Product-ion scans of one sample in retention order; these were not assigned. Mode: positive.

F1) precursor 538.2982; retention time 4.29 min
# mass RA
133.086 2
166.091 1
177.110 5
218.095 1
535.289 4
535.790 3
536.289 2
538.296 100

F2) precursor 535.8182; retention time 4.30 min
# mass RA
133.085 100
144.077 63
166.088 57
177.110 62
189.039 65

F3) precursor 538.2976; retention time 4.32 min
# mass RA
133.084 7
144.076 6
177.052 5
177.113 6
538.297 100

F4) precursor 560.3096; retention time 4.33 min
# mass RA
133.086 3
144.073 5
166.087 1
177.111 3
210.115 1
221.138 2
557.303 2
557.804 3
558.298 2
558.798 2
560.310 100

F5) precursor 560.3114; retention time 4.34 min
# mass RA
133.085 4
166.088 2
177.110 2
188.104 3
557.311 3
557.804 5
558.306 2
560.308 100

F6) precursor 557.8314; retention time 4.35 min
# mass RA
133.087 77
144.071 100
177.113 95

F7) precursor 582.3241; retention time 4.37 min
# mass RA
133.083 3
144.074 3
166.088 2
177.110 1
188.098 1
221.136 1
567.299 1
579.307 3
579.812 2
580.310 3
580.815 2
582.321 100

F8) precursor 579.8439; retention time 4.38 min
# mass RA
133.085 100
144.076 57
166.089 76
177.112 83
188.104 44

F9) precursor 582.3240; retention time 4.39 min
# mass RA
133.082 4
177.107 4
582.323 100

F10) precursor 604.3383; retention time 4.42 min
# mass RA
133.085 4
144.077 3
166.087 1
177.112 1
601.320 3
601.829 3
602.322 3
604.337 100

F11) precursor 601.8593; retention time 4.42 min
# mass RA
133.085 60
144.075 100
177.111 53
188.107 61

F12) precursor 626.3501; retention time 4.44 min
# mass RA
133.086 3
144.074 4
166.090 3
177.113 3
188.100 2
221.139 2
623.341 2
623.842 3
624.337 2
626.348 100

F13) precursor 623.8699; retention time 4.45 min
# mass RA
133.083 87
144.076 100
166.087 74
177.111 81
188.097 25
221.135 24
567.310 21
620.337 22
622.031 22

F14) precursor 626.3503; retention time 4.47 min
# mass RA
133.082 3
144.073 3
626.348 100

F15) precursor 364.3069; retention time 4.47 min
# mass RA
102.091 17
146.116 4
170.188 9
188.200 7
234.171 7
364.306 100

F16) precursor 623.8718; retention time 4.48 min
# mass RA
144.079 100
177.110 66
620.360 58
621.364 58
622.367 59

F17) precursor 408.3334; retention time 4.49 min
# mass RA
146.117 11
170.188 8
190.143 8
234.171 5
245.079 10
296.208 8
408.331 100

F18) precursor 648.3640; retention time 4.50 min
# mass RA
133.086 5
166.090 3
177.110 6
188.095 3
221.137 3
645.358 3
645.848 3
648.362 100

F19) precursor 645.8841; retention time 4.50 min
# mass RA
133.087 92
144.076 100
177.109 97
188.098 98
221.140 55

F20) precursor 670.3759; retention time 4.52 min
# mass RA
133.086 5
144.074 6
166.090 3
177.112 4
667.345 3
667.869 5
668.366 4
670.375 100

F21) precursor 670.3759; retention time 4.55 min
# mass RA
144.079 7
166.087 7
670.373 100

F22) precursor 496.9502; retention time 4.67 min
# mass RA
133.085 93
177.107 100
190.143 79
233.073 74
234.166 64
251.082 72

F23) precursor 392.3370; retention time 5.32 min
# mass RA
102.090 15
146.120 6
190.143 4
198.221 5
201.079 5
216.232 4
220.154 4
252.186 7
392.337 100

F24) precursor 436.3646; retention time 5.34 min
# mass RA
146.116 7
198.220 12
260.255 6
296.207 7
348.306 4
436.363 100

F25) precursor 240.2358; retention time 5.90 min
# mass RA
95.087 24
109.099 42
123.114 19
165.160 18
183.173 100
184.177 18

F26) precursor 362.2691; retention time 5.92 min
# mass RA
126.052 12
183.172 8
227.215 3
240.232 100
241.231 9
262.214 27
270.168 4
278.181 4
288.180 4
296.192 5
307.271 59
337.251 4
353.245 3
355.269 6

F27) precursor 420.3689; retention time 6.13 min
# mass RA
139.050 3
146.117 14
190.140 10
212.234 4
226.250 8
227.258 3
252.178 9
299.257 3
332.308 4
420.368 100

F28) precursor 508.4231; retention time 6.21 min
# mass RA
146.117 8
190.142 4
226.251 6
234.170 6
278.191 4
340.229 3
508.420 100

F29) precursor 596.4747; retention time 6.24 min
# mass RA
190.147 2
226.252 7
234.168 4
278.194 5
322.226 3
332.315 2
420.373 3
428.291 5
429.285 3
596.473 100

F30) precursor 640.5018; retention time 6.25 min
# mass RA
637.902 4
640.499 100

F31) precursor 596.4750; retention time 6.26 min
# mass RA
226.250 6
234.169 6
405.214 4
596.471 100

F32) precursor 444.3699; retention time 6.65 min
# mass RA
99.044 13
105.068 7
109.100 9
119.085 6
121.101 8
133.101 6
147.116 9
245.225 15
263.233 20
264.240 8
307.262 100
308.265 28
325.273 24
444.367 47

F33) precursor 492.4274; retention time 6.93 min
# mass RA
146.118 10
147.121 4
190.143 6
234.171 5
254.288 6
295.154 5
296.206 4
297.168 4
313.170 5
315.183 3
316.318 3
361.137 3
423.141 3
492.428 100

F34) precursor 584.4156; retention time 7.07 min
# mass RA
583.356 4
584.412 100

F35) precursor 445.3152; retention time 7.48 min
# mass RA
142.936 6
363.246 3
383.152 2
401.165 3
419.180 4
443.205 22
445.316 100

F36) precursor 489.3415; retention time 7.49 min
# mass RA
365.135 6
383.155 8
401.167 7
419.176 11
437.189 4
489.341 100

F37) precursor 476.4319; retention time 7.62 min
# mass RA
115.964 8
117.960 7
146.117 14
190.143 6
197.919 5
199.133 14
218.137 5
250.164 4
252.180 10
282.315 8
283.312 4
344.358 5
476.432 100

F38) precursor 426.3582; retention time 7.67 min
# mass RA
95.085 8
109.101 5
121.101 4
135.114 3
307.263 100
308.266 30
322.304 5
426.354 16

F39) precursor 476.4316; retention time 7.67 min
# mass RA
102.092 10
117.962 2
146.116 3
252.180 4
282.318 6
283.322 2
354.367 4
432.406 3
473.345 5
474.340 3
476.431 100

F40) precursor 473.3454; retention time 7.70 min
# mass RA
102.088 25
252.180 34
282.307 28
351.106 18
354.370 65
473.345 100

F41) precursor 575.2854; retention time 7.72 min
# mass RA
455.331 17
456.343 7
495.339 5
575.285 100

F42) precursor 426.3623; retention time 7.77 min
# mass RA
121.101 6
135.115 4
265.244 4
307.262 46
308.267 15
322.310 100
323.314 18
324.303 3
426.359 12

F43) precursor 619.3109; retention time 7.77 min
# mass RA
499.359 6
500.363 3
501.365 1
539.354 2
619.310 100

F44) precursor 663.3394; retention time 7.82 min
# mass RA
371.158 2
543.388 4
544.379 2
561.402 2
661.431 2
663.336 100

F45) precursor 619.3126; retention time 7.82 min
# mass RA
499.357 6
500.367 8
619.308 100

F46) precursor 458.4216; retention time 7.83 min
# mass RA
102.092 12
133.079 7
146.117 5
208.149 8
326.346 8
455.332 10
456.335 12
458.420 100

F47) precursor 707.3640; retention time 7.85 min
# mass RA
587.412 2
607.439 3
705.419 4
707.363 100

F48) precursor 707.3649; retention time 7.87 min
# mass RA
587.417 5
705.420 10
707.362 100

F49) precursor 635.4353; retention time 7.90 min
# mass RA
634.519 4
635.434 100

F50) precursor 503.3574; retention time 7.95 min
# mass RA
397.180 3
503.355 100

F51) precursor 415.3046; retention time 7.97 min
# mass RA
102.089 3
283.262 2
295.264 11
296.265 2
310.346 2
415.305 100

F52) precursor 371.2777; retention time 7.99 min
# mass RA
158.978 7
159.979 3
212.239 4
310.305 5
371.276 100

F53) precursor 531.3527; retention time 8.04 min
# mass RA
296.299 3
528.385 4
529.316 3
529.371 12
529.813 3
531.350 100

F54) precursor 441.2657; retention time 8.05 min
# mass RA
227.202 57
307.262 48
310.307 39
441.268 100

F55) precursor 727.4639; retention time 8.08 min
# mass RA
727.459 100

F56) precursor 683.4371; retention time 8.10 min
# mass RA
597.318 2
683.431 100

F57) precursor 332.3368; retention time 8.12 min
# mass RA
91.055 22
92.058 2
240.269 100
241.271 15
332.333 51

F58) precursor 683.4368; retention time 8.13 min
# mass RA
597.332 1
683.434 100

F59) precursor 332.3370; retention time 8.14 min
# mass RA
91.055 22
92.058 2
240.270 100
241.273 15
332.334 50

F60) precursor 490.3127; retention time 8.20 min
# mass RA
133.085 3
144.078 5
177.109 3
217.104 3
221.146 3
463.242 3
487.296 3
487.359 21
487.804 4
488.305 3
488.364 14
490.310 100

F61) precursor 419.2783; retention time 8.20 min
# mass RA
127.033 1
142.061 1
155.067 3
171.061 2
293.136 4
294.136 1
297.279 11
298.281 9
333.166 3
334.178 1
416.375 2
419.276 100

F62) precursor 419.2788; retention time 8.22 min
# mass RA
127.035 2
155.067 1
171.063 2
293.136 6
294.139 1
297.278 11
298.283 9
299.284 1
315.218 1
333.169 4
334.165 1
353.201 1
419.278 100

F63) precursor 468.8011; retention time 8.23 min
# mass RA
466.309 12
468.800 100

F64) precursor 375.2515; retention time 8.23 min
# mass RA
249.108 6
283.261 5
284.264 12
285.265 4
373.353 3
375.250 100

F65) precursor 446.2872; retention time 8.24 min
# mass RA
177.114 5
443.276 9
443.334 66
443.783 5
444.286 8
444.338 48
444.442 5
446.286 100

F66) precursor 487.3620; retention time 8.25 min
# mass RA
485.345 11
487.362 100

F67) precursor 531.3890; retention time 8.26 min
# mass RA
529.374 13
531.388 100

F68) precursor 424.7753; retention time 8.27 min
# mass RA
99.046 5
121.099 3
301.145 4
309.278 100
310.300 2
324.321 3
339.222 4
368.314 4
385.178 5
422.272 3
423.176 9
424.769 13

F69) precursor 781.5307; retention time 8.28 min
# mass RA
781.370 1
781.531 100

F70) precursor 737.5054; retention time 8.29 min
# mass RA
177.108 1
737.503 100

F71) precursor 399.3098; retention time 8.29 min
# mass RA
283.260 2
309.279 100
310.281 21
311.286 3
315.154 2
397.292 5
399.308 91

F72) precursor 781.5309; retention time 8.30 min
# mass RA
781.528 100

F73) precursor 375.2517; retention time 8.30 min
# mass RA
183.082 7
189.043 11
205.090 7
207.051 6
233.068 21
249.117 6
277.099 19
303.115 5
321.123 7
355.223 6
365.138 7
375.249 100

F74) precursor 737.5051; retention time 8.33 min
# mass RA
737.499 100

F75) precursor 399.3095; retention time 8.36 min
# mass RA
283.261 3
309.278 42
310.283 13
310.308 7
311.279 2
397.288 7
397.383 2
399.308 100

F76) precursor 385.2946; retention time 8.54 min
# mass RA
297.278 17
298.280 3
299.284 1
324.325 6
325.334 1
327.287 1
385.293 100

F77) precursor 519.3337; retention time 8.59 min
# mass RA
133.084 4
144.073 4
166.094 2
177.112 2
213.159 3
310.310 2
333.187 2
377.211 2
419.214 2
463.255 2
516.321 2
516.825 6
517.372 30
519.332 100

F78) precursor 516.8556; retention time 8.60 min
# mass RA
133.085 88
144.076 100
177.111 45
187.132 48
188.102 39
261.126 28
282.276 28
283.262 40
333.188 29
377.215 31
443.300 29

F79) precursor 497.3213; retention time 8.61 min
# mass RA
133.087 4
144.073 4
166.093 2
177.115 3
188.098 3
494.311 5
494.814 2
495.311 2
497.320 100

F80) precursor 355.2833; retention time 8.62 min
# mass RA
308.336 3
320.332 2
324.321 3
338.340 10
353.347 2
355.282 100

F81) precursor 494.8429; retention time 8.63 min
# mass RA
133.085 100
144.077 67
155.099 57
199.094 53
282.278 63
289.157 71
333.190 64
334.190 67
375.203 58
377.211 61
465.262 78

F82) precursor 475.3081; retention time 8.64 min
# mass RA
133.085 4
144.076 10
221.138 4
282.279 21
283.283 6
289.167 4
311.293 31
312.303 5
377.227 3
385.253 3
472.299 6
472.800 7
473.346 23
475.307 100

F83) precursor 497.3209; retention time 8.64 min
# mass RA
166.092 5
494.314 4
495.310 5
497.321 100

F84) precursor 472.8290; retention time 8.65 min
# mass RA
133.086 20
142.939 18
144.078 14
177.113 27
233.068 21
282.277 19
289.161 20
311.294 100
312.297 32
333.186 22
377.220 17
450.779 15
471.237 100

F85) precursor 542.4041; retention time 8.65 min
# mass RA
215.126 4
283.266 7
542.403 100

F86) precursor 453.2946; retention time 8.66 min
# mass RA
144.070 3
177.111 3
289.163 5
333.188 7
450.285 6
450.792 7
451.287 4
453.293 100

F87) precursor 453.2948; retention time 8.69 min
# mass RA
333.179 9
450.283 9
450.781 5
451.281 6
453.288 100

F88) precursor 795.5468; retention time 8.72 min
# mass RA
795.541 100

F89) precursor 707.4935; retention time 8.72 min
# mass RA
367.187 4
707.489 100

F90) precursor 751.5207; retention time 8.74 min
# mass RA
751.518 100

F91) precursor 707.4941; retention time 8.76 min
# mass RA
707.494 100

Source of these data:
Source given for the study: Homo sapiens
Instrument: maXis
Preparation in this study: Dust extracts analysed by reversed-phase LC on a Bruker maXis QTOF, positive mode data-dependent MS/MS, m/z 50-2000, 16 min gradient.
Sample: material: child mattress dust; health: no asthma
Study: Mattress Dust
